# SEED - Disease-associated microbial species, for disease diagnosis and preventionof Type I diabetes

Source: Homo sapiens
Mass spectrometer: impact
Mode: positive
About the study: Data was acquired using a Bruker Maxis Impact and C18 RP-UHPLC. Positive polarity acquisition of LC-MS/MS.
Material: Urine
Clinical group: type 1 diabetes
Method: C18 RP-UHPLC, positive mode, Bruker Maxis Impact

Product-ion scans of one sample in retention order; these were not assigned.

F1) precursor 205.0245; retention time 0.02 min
Peak m/z	84.9605	98.9869	102.9712	116.9967	120.9824	135.0077	144.9915	153.0174	156.9755	163.0030	174.9852	181.0115	184.9695
Abund	1.000	0.540	0.248	0.250	0.044	0.219	0.332	0.082	0.073	0.175	0.202	0.068	0.080

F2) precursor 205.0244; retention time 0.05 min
Peak m/z	84.9604	98.9869	102.9717	116.9990	120.9808	135.0080	138.9648	144.9921	153.0175	156.9759	163.0022	174.9839	181.0146	184.9679
Abund	1.000	0.595	0.191	0.258	0.073	0.220	0.042	0.246	0.089	0.055	0.283	0.152	0.090	0.049

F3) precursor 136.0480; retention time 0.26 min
Peak m/z	78.0342	79.0417	80.0535	92.0497	93.0579	94.0663	96.0432	105.0429	110.0603	136.0479
Abund	0.161	0.118	0.092	0.472	0.336	1.000	0.069	0.063	0.370	0.072

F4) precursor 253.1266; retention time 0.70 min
Peak m/z	84.0810	84.9624	94.0662	98.9853	103.0393	116.9942	120.0813	121.0285	123.0453	130.0534	132.0815	133.0904	134.0959	135.0072	148.1118	149.0200	149.1112	158.0965	163.1250	174.9806	175.1262	197.0142	198.9294	215.0230	216.9403	234.9504	235.9488	236.9501
Abund	0.183	0.043	0.043	0.056	0.053	0.062	0.116	0.237	0.054	0.058	0.053	0.123	0.076	0.048	0.897	0.045	0.056	0.073	0.058	0.052	0.125	0.064	0.087	0.097	0.223	1.000	0.099	0.100

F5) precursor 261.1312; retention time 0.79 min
Peak m/z	84.0827	84.9609	135.0090	139.0296	144.9935	153.0215	162.9732	163.0032	174.0014	174.9882	180.9862	181.0089	181.0525	197.0107	198.9297	198.9953	199.9945	200.9949	216.9453	217.0063	223.9896	230.9303	234.9527	236.9432	244.9360	253.9537	254.9556	261.1313
Abund	0.037	0.100	0.045	0.040	0.045	0.036	0.059	0.113	0.066	0.072	0.064	0.043	0.046	0.032	0.036	0.368	0.035	0.140	0.036	0.074	0.035	0.073	0.087	0.059	0.064	0.031	0.066	1.000

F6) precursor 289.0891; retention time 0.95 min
Peak m/z	115.0071	133.0195	141.0221	144.9935	145.0172	151.0251	155.1194	159.0331	174.9825	177.0430	181.0359	183.1123	189.0467	195.0542	199.0325	207.0524	219.0533	227.0250	231.0833	234.9534	245.0297	289.0889
Abund	0.064	0.099	0.110	0.050	0.049	0.117	0.076	0.174	0.048	0.092	0.059	0.053	0.059	0.074	0.057	0.087	0.055	0.059	0.257	0.058	0.055	1.000

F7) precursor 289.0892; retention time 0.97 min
Peak m/z	98.9865	115.0085	133.0178	135.0087	139.0085	151.0287	156.9719	156.9961	159.0311	163.0264	177.0427	189.0410	207.0515	227.0235	231.0853	233.0658	251.0809	263.0482	289.0892
Abund	0.075	0.073	0.140	0.045	0.066	0.070	0.053	0.050	0.220	0.078	0.197	0.044	0.075	0.044	0.339	0.064	0.060	0.050	1.000

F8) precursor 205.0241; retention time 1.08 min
Peak m/z	84.9604	85.9644	98.9869	102.9706	116.9966	118.0684	120.9804	132.0438	135.0077	138.9662	144.9918	146.0601	153.0194	163.0025	174.9866	178.0479	181.0143	184.9688	202.9789
Abund	1.000	0.036	0.700	0.261	0.298	0.035	0.090	0.080	0.218	0.041	0.267	0.051	0.063	0.306	0.115	0.118	0.119	0.094	0.041

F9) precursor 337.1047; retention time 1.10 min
Peak m/z	120.0805	133.0160	158.9269	163.0358	177.0435	181.0506	186.9228	194.9474	195.0553	198.9960	203.0570	207.0590	214.9176	221.0686	222.9447	232.9294	233.9675	240.9546	250.9383	251.0841	258.9627	259.9609	260.9558	265.0943	276.9735	291.0749	294.9183	337.1053
Abund	0.115	0.117	0.158	0.100	0.199	0.105	0.158	0.106	0.185	0.196	0.110	0.096	0.167	0.257	0.117	0.222	0.222	0.143	0.472	0.126	1.000	0.084	0.125	0.086	0.257	0.356	0.148	0.257

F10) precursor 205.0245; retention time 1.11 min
Peak m/z	84.9609	98.9864	102.9714	116.9968	132.0447	135.0077	144.9909	146.0585	153.0186	158.9920	163.0027	174.9848	178.0505	181.0129	184.9648
Abund	1.000	0.607	0.222	0.279	0.089	0.219	0.229	0.031	0.045	0.044	0.248	0.150	0.094	0.062	0.095

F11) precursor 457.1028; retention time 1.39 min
Peak m/z	105.0336	174.0221	192.0324	193.0360	210.0436	211.0464	218.0130	228.0543	229.0554	236.0230	237.0232	254.0337	255.0371	272.0431	273.0437	296.0562	327.1017	328.1070	345.1127	353.0783	358.0612	371.0884	397.0696	398.0800	415.0817	416.0827	453.0270
Abund	0.068	0.182	0.416	0.045	0.592	0.054	0.150	0.499	0.059	0.491	0.073	1.000	0.111	0.349	0.047	0.090	0.155	0.032	0.120	0.040	0.030	0.055	0.143	0.051	0.234	0.062	0.031

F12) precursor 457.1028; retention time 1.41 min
Peak m/z	105.0336	174.0229	192.0324	210.0443	211.0465	218.0134	228.0539	229.0564	236.0226	237.0254	252.0646	254.0336	255.0377	272.0432	273.0463	296.0580	327.1017	328.1050	345.1129	358.0587	371.0905	397.0721	415.0814	416.0841
Abund	0.054	0.111	0.318	0.582	0.063	0.181	0.512	0.073	0.436	0.037	0.031	1.000	0.112	0.288	0.049	0.090	0.100	0.034	0.152	0.039	0.044	0.090	0.276	0.072

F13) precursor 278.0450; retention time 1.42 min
Peak m/z	105.0342	144.0119	162.0224	163.0076	165.0219	174.0227	180.0340	181.0179	183.0327	192.0326	193.0354	198.0437	199.0277	210.0431	211.0476	216.9402	218.0119	228.0540	229.0566	234.9509	235.9473	236.0233	236.9529	245.0279	252.9599	254.0328	258.9611	272.0420
Abund	0.070	0.036	0.089	0.036	0.046	0.288	0.118	0.070	0.050	0.686	0.039	0.096	0.045	1.000	0.059	0.070	0.051	0.677	0.057	0.407	0.055	0.157	0.045	0.068	0.133	0.284	0.042	0.046

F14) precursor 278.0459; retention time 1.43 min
Peak m/z	105.0338	162.0231	163.0080	165.0222	174.0221	180.0342	181.0172	182.0482	192.0329	193.0364	198.0436	199.0244	210.0433	211.0465	216.9396	218.0133	228.0540	229.0563	233.9653	234.9515	235.9534	236.0230	236.9507	245.0276	252.9632	254.0341	272.0475
Abund	0.098	0.105	0.043	0.055	0.207	0.148	0.076	0.032	0.711	0.060	0.045	0.044	1.000	0.074	0.043	0.041	0.646	0.059	0.033	0.372	0.041	0.102	0.051	0.089	0.085	0.227	0.075

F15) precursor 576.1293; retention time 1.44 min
Peak m/z	105.0335	174.0219	180.0661	192.0329	210.0428	218.0121	228.0545	236.0233	237.0271	254.0330	255.0362	272.0434	273.0436	327.1009	328.1046	345.1121	346.1159	353.0830	358.0621	371.0910	397.0708	398.0729	415.0816	416.0854
Abund	0.064	0.055	0.049	0.196	0.259	0.121	0.256	0.388	0.043	1.000	0.095	0.273	0.032	0.224	0.047	0.246	0.043	0.043	0.041	0.126	0.396	0.074	0.943	0.202

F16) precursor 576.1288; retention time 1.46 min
Peak m/z	105.0338	174.0227	180.0644	192.0334	210.0436	218.0125	228.0529	236.0221	237.0256	254.0331	255.0367	272.0436	273.0470	309.0900	327.1015	328.1025	345.1118	346.1162	353.0790	358.0562	371.0911	397.0708	398.0735	415.0817	416.0834	417.0874
Abund	0.091	0.061	0.053	0.195	0.311	0.165	0.236	0.335	0.035	1.000	0.101	0.328	0.043	0.031	0.179	0.039	0.225	0.043	0.042	0.041	0.087	0.342	0.074	0.725	0.164	0.035

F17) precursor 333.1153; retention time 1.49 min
Peak m/z	105.0336	149.0600	174.0210	192.0292	196.0528	208.0042	210.0445	218.0134	225.0285	226.0138	250.9385	254.0325	274.0356	275.1091	276.1136	277.1031	294.9197	295.0976	331.2067	333.1153
Abund	0.076	0.273	0.032	0.037	0.026	0.041	0.056	0.026	0.052	0.022	0.025	0.055	0.022	0.467	0.028	0.022	0.052	0.052	0.022	1.000

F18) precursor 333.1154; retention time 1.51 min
Peak m/z	105.0342	118.0646	149.0585	150.0611	192.0328	196.0541	198.9949	208.0044	210.0411	218.0104	225.0332	226.0145	228.0523	232.9285	245.0302	251.0724	254.0304	258.9590	274.0302	275.0500	275.1084	276.1129	295.0963	312.9317	333.1141
Abund	0.096	0.018	0.205	0.021	0.026	0.036	0.019	0.027	0.042	0.026	0.023	0.023	0.035	0.023	0.038	0.018	0.055	0.031	0.042	0.026	0.531	0.043	0.027	0.033	1.000

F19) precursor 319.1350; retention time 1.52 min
Peak m/z	105.0337	174.0217	192.0320	210.0431	218.0127	228.0546	236.0228	238.0109	254.0349	256.0226	257.0225	261.1289	262.1307	272.0419	274.0314	275.0327	276.0278	319.1350
Abund	0.204	0.079	0.203	0.325	0.049	0.245	0.104	0.033	0.211	0.101	0.031	0.248	0.035	0.066	0.799	0.125	0.062	1.000

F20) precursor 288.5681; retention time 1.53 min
Peak m/z	95.0494	105.0339	106.0368	162.0238	163.0056	174.0228	180.0334	180.0618	181.0179	192.0330	193.0361	198.0417	199.0274	206.0395	210.0436	211.0469	218.0132	224.0484	228.0540	229.0603	236.0231	254.0325	272.0425
Abund	0.047	1.000	0.070	0.059	0.041	0.242	0.085	0.163	0.051	0.586	0.058	0.042	0.054	0.045	0.939	0.056	0.046	0.117	0.573	0.048	0.100	0.236	0.047

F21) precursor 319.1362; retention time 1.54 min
Peak m/z	105.0341	106.0379	174.0218	192.0331	210.0436	211.0454	218.0132	228.0544	229.0570	236.0227	237.0686	238.0122	254.0334	255.0347	256.0215	261.1301	262.1357	272.0419	274.0316	275.0342	276.0282	300.0101	319.1366
Abund	0.182	0.021	0.073	0.167	0.230	0.023	0.036	0.209	0.030	0.077	0.021	0.043	0.182	0.022	0.096	0.284	0.021	0.037	0.678	0.111	0.025	0.029	1.000

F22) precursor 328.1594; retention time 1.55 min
Peak m/z	87.0451	95.0498	103.0394	103.0759	105.0338	133.0831	147.0652	163.0979	192.0311	196.0567	207.1227	210.0417	220.0668	222.0119	228.0551	254.0307	265.0119	274.0288	277.0852	279.9933	284.0146	286.0220	291.9806	295.1005	302.0268	305.0078
Abund	0.112	0.054	1.000	0.091	0.355	0.058	0.088	0.069	0.120	0.055	0.083	0.120	0.054	0.056	0.109	0.093	0.073	0.122	0.053	0.098	0.254	0.084	0.063	0.102	0.098	0.057

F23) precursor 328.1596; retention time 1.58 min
Peak m/z	87.0444	89.0607	103.0397	103.0755	105.0344	133.0889	149.0604	163.0950	178.0395	188.0418	191.0905	192.0324	207.1244	210.0421	218.0547	228.0543	236.0585	258.0374	259.0751	260.0559	260.0812	274.0340	277.0868	284.0182	285.0210	295.0978	302.0242	309.9918
Abund	0.063	0.045	1.000	0.107	0.486	0.043	0.051	0.053	0.050	0.043	0.040	0.057	0.072	0.092	0.052	0.043	0.086	0.099	0.084	0.049	0.052	0.046	0.140	0.129	0.043	0.077	0.092	0.048

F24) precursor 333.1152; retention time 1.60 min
Peak m/z	97.9916	105.0331	106.0372	134.0126	142.0169	149.0598	160.0275	180.0660	192.0328	206.0452	210.0443	218.0480	221.0717	228.0527	236.0241	236.0601	251.0818	258.9639	259.0748	260.0563	268.0757	275.1113	276.1125	277.0866	278.0723	287.1153	291.0922	333.1160
Abund	0.062	0.237	0.021	0.026	0.033	0.121	0.028	0.025	0.033	0.019	0.047	0.036	0.022	0.027	0.018	0.051	0.028	0.020	0.094	0.022	0.026	0.454	0.059	0.160	0.035	0.024	0.026	1.000

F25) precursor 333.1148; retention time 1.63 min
Peak m/z	95.0485	97.9923	105.0338	116.0023	134.0128	142.0167	149.0598	160.0264	180.0653	188.0380	192.0332	206.0487	210.0443	214.9147	217.1034	218.0499	224.0570	228.0538	233.0709	236.0574	242.0679	251.0816	259.0764	268.0762	275.1100	276.1155	277.0859	333.1158
Abund	0.018	0.026	0.225	0.024	0.025	0.019	0.117	0.029	0.020	0.018	0.022	0.035	0.037	0.018	0.023	0.022	0.029	0.020	0.029	0.024	0.019	0.039	0.092	0.032	0.481	0.042	0.141	1.000

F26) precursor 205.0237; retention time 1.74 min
Peak m/z	56.9677	84.9600	91.0555	97.9906	98.9865	102.9698	116.9965	120.9808	124.0076	135.0065	142.0180	144.9913	153.0184	156.9740	160.0294	163.0021	174.9835	181.0115	184.9674	202.9777
Abund	0.047	1.000	0.184	0.041	0.516	0.137	0.268	0.044	0.124	0.145	0.163	0.227	0.086	0.064	0.107	0.275	0.226	0.103	0.062	0.043

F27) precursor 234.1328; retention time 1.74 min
Peak m/z	84.9592	95.0510	104.0698	116.9960	124.0051	124.0784	135.0066	142.0177	158.9283	159.1001	160.0281	163.0048	168.0167	184.9674	191.9403	192.0312	198.9299	212.9627	216.9417
Abund	0.419	0.314	0.920	0.437	0.394	0.278	0.296	0.415	0.495	0.404	0.372	0.440	0.289	0.329	0.296	0.307	0.765	0.350	1.000

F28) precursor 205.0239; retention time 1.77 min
Peak m/z	84.9605	91.0546	98.9867	102.9703	105.0386	116.0026	116.9985	120.9813	124.0058	135.0071	138.9632	138.9896	142.0173	144.9918	153.0182	156.9745	160.0292	163.0023	174.9858	181.0127	184.9695
Abund	1.000	0.183	0.628	0.120	0.037	0.034	0.185	0.056	0.065	0.203	0.042	0.047	0.084	0.200	0.062	0.094	0.138	0.270	0.170	0.105	0.045

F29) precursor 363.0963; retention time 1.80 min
Peak m/z	97.9915	105.0350	116.0031	134.0130	142.0161	160.0274	178.0371	185.0236	188.0357	192.0325	206.0463	209.0491	210.0446	218.0455	224.0569	236.0590	250.0750	250.9339	253.0523	259.0737	260.0576	277.0863	278.0796	281.0688	295.0940	296.0804	303.0614	312.0663
Abund	0.092	0.057	0.144	0.108	0.114	0.112	0.094	0.057	0.105	0.165	0.242	0.072	0.164	0.133	0.073	0.175	0.075	0.065	0.053	0.643	0.153	1.000	0.122	0.065	0.072	0.062	0.075	0.119

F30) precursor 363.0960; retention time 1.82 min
Peak m/z	97.9913	116.0014	124.0068	134.0119	142.0160	152.0233	160.0291	188.0390	189.0255	206.0455	207.0287	209.0466	218.0478	222.0468	224.0596	234.0222	236.0575	242.0486	248.0561	259.0742	260.0630	277.0847	278.0705	278.0850	281.0739	295.1002	303.0609	312.0720
Abund	0.133	0.158	0.053	0.112	0.103	0.066	0.081	0.150	0.058	0.170	0.050	0.051	0.228	0.059	0.125	0.103	0.269	0.075	0.088	0.734	0.172	1.000	0.124	0.144	0.071	0.103	0.149	0.113

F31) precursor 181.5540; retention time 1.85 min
Peak m/z	91.0542	92.0583	95.0490	97.9679	97.9924	113.9645	121.0184	124.0064	134.9409	138.0469	138.9635	139.0286	140.0023	142.0163	142.9821	145.0305	152.9530	156.9742	158.0136	160.0280	163.0400	174.9855	176.9804	178.0380
Abund	1.000	0.054	0.075	0.054	0.061	0.066	0.080	0.148	0.058	0.064	0.065	0.254	0.057	0.391	0.054	0.075	0.052	0.081	0.073	0.464	0.068	0.263	0.094	0.127

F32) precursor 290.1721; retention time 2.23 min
Peak m/z	128.0591	129.0653	137.0580	141.0699	153.0687	154.0744	155.0833	156.0885	165.0678	166.0687	168.0552	183.0789	184.0810	193.0769	199.0541
Abund	0.031	0.031	0.052	0.073	0.170	0.089	1.000	0.085	0.287	0.044	0.031	0.318	0.063	0.067	0.035

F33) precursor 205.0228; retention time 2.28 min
Peak m/z	81.9604	84.9596	98.9861	102.9690	116.0007	116.9968	117.9972	120.9803	130.0672	135.0067	138.9641	144.9922	153.0145	156.9739	163.0019	174.9837	181.0110	184.9677	189.0176	191.0106
Abund	0.046	1.000	0.514	0.212	0.135	0.366	0.066	0.047	0.034	0.221	0.046	0.154	0.097	0.061	0.167	0.197	0.093	0.087	0.032	0.031

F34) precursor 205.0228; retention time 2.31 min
Peak m/z	84.9596	98.9860	102.9693	108.0410	116.0000	116.9964	117.9974	120.9776	135.0059	138.9621	143.0109	144.9905	153.0183	156.9716	161.0217	163.0009	171.0060	174.9848	181.0116	184.9678	189.0170	191.0135
Abund	1.000	0.625	0.242	0.040	0.153	0.344	0.113	0.042	0.244	0.057	0.063	0.306	0.116	0.069	0.092	0.264	0.095	0.168	0.168	0.119	0.042	0.046

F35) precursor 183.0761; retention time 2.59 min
Peak m/z	84.9614	98.9765	100.9900	104.0254	113.0352	113.9632	117.0364	118.9996	122.9905	126.0420	133.9793	137.0098	138.9633	139.0293	139.0512	141.0245	142.9990	145.0169	152.9937	158.9700	160.0300	161.0640	163.0266	165.0672	174.9846	176.9776	179.0218	181.0371
Abund	0.088	0.141	0.733	0.094	0.297	0.121	0.131	0.633	0.139	0.368	0.127	0.474	0.126	0.144	0.560	0.089	0.167	0.471	0.101	0.112	0.099	0.284	1.000	0.121	0.208	0.147	0.184	0.509

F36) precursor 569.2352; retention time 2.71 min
Peak m/z	393.2052	394.2083	569.2343
Abund	1.000	0.186	0.159

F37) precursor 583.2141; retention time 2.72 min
Peak m/z	349.1790	407.1843	408.1872	409.1744	583.2146
Abund	0.040	1.000	0.188	0.065	0.180

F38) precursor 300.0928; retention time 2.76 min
Peak m/z	81.0693	99.0790	126.0435	135.0488	139.0507	144.0989	146.0388	148.0562	152.0581	159.0493	159.0903	161.0628	163.0255	168.0506	174.0694	177.0422	181.0395	183.0751	189.0391	190.0650	207.0497	212.0776	230.9254	233.0702	243.0851	248.9358	266.9485	277.0944
Abund	0.172	0.114	0.150	0.050	0.355	0.051	0.055	0.143	0.069	0.056	0.099	0.791	0.076	0.070	0.144	0.047	0.055	1.000	0.076	0.051	0.127	0.466	0.077	0.050	0.044	0.052	0.043	0.075

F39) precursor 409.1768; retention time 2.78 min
Peak m/z	349.1790	350.1818	407.1841	409.1818
Abund	0.267	0.042	1.000	0.089

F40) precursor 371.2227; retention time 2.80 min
Peak m/z	87.0432	89.0592	90.0627	133.0838	134.0878	177.1092
Abund	0.042	1.000	0.042	0.665	0.040	0.125

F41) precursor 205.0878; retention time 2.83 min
Peak m/z	84.9591	91.0221	98.9850	100.9889	102.9693	113.0358	116.9957	118.9997	123.0211	124.9890	126.0415	135.0472	137.0100	139.0504	144.9901	145.0159	148.0537	151.0276	155.0206	161.0089	161.0622	162.9999	163.0256	174.9822	181.0350	183.0752	189.0408	205.0890
Abund	0.775	0.087	0.321	0.511	0.092	0.097	0.177	0.525	0.068	0.082	0.311	0.072	0.198	0.410	0.171	0.624	0.184	0.079	0.071	0.108	0.489	0.214	1.000	0.138	0.521	0.355	0.349	0.111

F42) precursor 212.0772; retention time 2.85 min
Peak m/z	70.9813	84.9590	98.9737	100.0276	100.9894	113.0347	117.0361	118.9998	126.0420	133.0150	135.0467	137.0090	139.0499	142.9855	145.0140	148.0552	151.0251	152.0599	153.0658	161.0117	161.0627	163.0257	177.0379	181.0363	181.0608	183.0753	189.0388	207.0509
Abund	0.086	0.086	0.087	0.107	0.352	0.198	0.095	0.388	0.496	0.144	0.148	0.184	1.000	0.099	0.273	0.333	0.187	0.484	0.309	0.097	0.835	0.659	0.131	0.478	0.085	0.447	0.216	0.538

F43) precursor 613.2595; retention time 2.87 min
Peak m/z	437.2298	438.2331	439.2350	613.2595
Abund	1.000	0.211	0.033	0.284

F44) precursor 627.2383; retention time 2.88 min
Peak m/z	451.2089	452.2126	453.2055	627.2386
Abund	1.000	0.212	0.044	0.252

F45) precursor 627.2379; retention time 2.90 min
Peak m/z	393.2038	451.2081	452.2117	453.2105	627.2381
Abund	0.031	1.000	0.222	0.037	0.261

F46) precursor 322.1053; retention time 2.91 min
Peak m/z	117.0370	126.0432	135.0450	139.0501	141.0167	145.0144	146.0387	148.0545	152.0583	155.0447	159.0473	161.0620	163.0256	168.0515	174.0714	181.0350	181.0571	183.0752	185.0667	196.0819	205.0876	207.0499	212.0783	233.0645	234.0906	251.0757	265.0924	277.0878
Abund	0.062	0.133	0.051	0.495	0.055	0.078	0.182	0.199	0.165	0.132	0.110	0.999	0.114	0.133	0.219	0.097	0.068	0.741	0.052	0.117	1.000	0.203	0.121	0.137	0.509	0.203	0.062	0.146

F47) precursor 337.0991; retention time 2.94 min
Peak m/z	148.0718	158.9234	161.0633	163.0254	183.0768	186.9202	189.0382	198.9928	205.0858	207.0483	214.9141	217.0013	227.1006	232.9221	233.9629	240.9552	249.1130	250.1155	250.9356	251.0757	258.9583	259.9534	276.9668	277.0896	294.9156	312.9250	321.1139	337.1020
Abund	0.112	0.102	0.167	0.058	0.120	0.088	0.076	0.130	0.156	0.070	0.088	0.055	0.319	0.130	0.160	0.064	1.000	0.055	0.174	0.084	0.600	0.055	0.122	0.084	0.137	0.077	0.069	0.163

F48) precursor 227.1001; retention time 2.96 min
Peak m/z	100.9901	113.0341	117.0385	118.9996	126.0419	135.0468	137.0090	139.0495	142.9981	145.0148	148.0543	152.0566	161.0092	161.0621	163.0248	174.0687	174.9812	179.0197	181.0353	183.0749	184.9672	189.0406	205.0354	205.0873	207.0508	208.0526	225.0605	227.1002
Abund	0.365	0.079	0.043	0.370	0.184	0.059	0.253	0.388	0.065	0.462	0.192	0.061	0.073	0.708	0.996	0.066	0.075	0.053	0.748	0.380	0.066	0.409	0.065	0.357	1.000	0.060	0.178	0.238

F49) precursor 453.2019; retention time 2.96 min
Peak m/z	393.2030	394.2065	451.2078	453.2079
Abund	0.202	0.034	1.000	0.059

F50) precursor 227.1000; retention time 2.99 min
Peak m/z	100.9891	113.0333	117.0402	118.9998	126.0416	135.0458	137.0092	138.0506	138.9620	139.0488	145.0147	147.0455	148.0565	156.9729	161.0629	163.0253	174.9823	175.0276	181.0350	183.0737	184.9648	189.0398	205.0358	205.0870	206.0881	207.0502	225.0609	227.1025
Abund	0.306	0.097	0.056	0.361	0.215	0.066	0.201	0.057	0.060	0.302	0.343	0.054	0.167	0.093	0.622	1.000	0.244	0.058	0.467	0.316	0.159	0.293	0.066	0.251	0.054	0.925	0.138	0.122

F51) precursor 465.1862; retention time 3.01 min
Peak m/z	349.1766	407.1817	408.1851	409.1838	465.1865
Abund	0.037	0.332	0.065	0.012	1.000
